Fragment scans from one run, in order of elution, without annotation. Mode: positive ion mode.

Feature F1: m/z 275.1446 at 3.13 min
275.1436 1000
226.0705 82
211.0875 22
198.1070 21
195.0874 34
194.0806 99
193.0726 34
144.0770 41

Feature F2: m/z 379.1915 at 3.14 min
379.1922 1000
377.1771 168
309.1828 66
215.1183 47

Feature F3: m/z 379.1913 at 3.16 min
379.1895 1000
377.1737 413
338.1982 45
309.1801 71
218.0614 64
215.1212 121
168.0749 104

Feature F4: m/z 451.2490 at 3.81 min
451.2483 1000
449.2357 100

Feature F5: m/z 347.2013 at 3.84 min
347.2006 1000
345.1833 53
216.1204 56
202.1030 106
159.0649 48
156.0986 61
143.0925 74

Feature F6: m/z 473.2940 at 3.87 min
133.0866 1000

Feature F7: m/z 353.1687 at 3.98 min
353.1684 378
336.1624 28
335.1569 207
317.1445 68
161.0951 59
151.1093 33
140.0519 67
139.0493 1000
133.1009 53
121.0396 318
105.0731 58
95.0648 27
93.0473 51
91.0548 32

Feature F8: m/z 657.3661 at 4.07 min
657.3661 1000

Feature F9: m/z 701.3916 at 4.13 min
701.3915 1000
391.0979 37

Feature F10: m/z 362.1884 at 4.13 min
362.1898 1000
301.0951 597
261.0408 385
245.0688 719
227.0605 703
214.1404 303
189.0409 284

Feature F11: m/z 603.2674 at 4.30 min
433.1717 34
417.1699 45
416.1657 214
415.1613 1000
281.0808 24
265.0815 31
264.0801 24
263.0781 435
246.0732 84
245.0671 616
228.0600 50
227.0564 464
209.0482 37
189.0389 24

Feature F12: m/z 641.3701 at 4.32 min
641.3716 1000
639.3501 29

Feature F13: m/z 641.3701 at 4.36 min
641.3702 1000
639.3606 39

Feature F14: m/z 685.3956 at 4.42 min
685.3966 1000
683.3771 50

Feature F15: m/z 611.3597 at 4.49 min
611.3618 1000
609.3291 39

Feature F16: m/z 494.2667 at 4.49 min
494.2685 1000
492.2605 60
491.7634 100
491.2555 102
349.1779 57
277.0928 62
240.1109 68
233.0660 54
196.0890 50
188.0963 52
177.1117 58
133.0849 144

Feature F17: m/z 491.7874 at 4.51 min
240.1112 812
177.1110 903
166.0893 799
144.0799 935
133.0848 1000

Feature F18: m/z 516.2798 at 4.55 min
516.2790 1000
514.2703 44
513.2716 42
177.1067 70
144.0752 33
133.0836 34

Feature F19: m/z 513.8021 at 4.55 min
221.1375 349
177.1107 397
166.0846 331
144.0761 1000
133.0845 517

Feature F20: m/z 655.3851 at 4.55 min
655.3865 1000
653.3798 57

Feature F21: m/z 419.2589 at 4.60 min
419.2593 1000
417.2180 59
402.2277 53
357.2261 55
304.2104 54
277.0934 48
233.0654 58
145.0171 61
133.0853 61
121.0408 50
114.0930 60

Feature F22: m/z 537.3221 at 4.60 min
537.3248 1000
535.7876 197
535.2928 253
177.1084 214
144.0752 152

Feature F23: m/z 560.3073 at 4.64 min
560.3074 1000
558.3099 55
557.7958 33
188.1025 37
177.1112 45
166.0910 34
144.0734 73
133.0864 46

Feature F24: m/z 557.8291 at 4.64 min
166.0877 636
144.0756 489
133.0857 1000

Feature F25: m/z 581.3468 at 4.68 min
581.3455 1000
579.3141 652
232.1217 257
221.1336 176
177.1112 286
144.0766 260
134.0883 343
133.0832 309

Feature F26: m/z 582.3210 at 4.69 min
582.3223 1000
580.3247 93
579.8121 78
579.3334 73
189.0397 49
133.0853 101

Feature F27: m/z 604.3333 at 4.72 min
604.3343 1000
188.1044 42
177.1111 74
144.0757 96
133.0839 65

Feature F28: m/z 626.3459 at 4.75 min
626.3478 1000
623.8481 27
623.3445 44
188.0997 66
177.1126 48
144.0772 51
133.0862 24

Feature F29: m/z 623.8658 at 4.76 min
221.1335 439
177.1086 1000
144.0758 678
133.0864 468

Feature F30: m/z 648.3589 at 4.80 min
648.3572 1000
210.1158 50
188.0966 60
177.1138 91
166.0890 53
144.0764 84
133.0855 61

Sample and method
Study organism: Homo sapiens
Mass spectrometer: maXis
This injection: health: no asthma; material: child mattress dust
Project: Mattress Dust
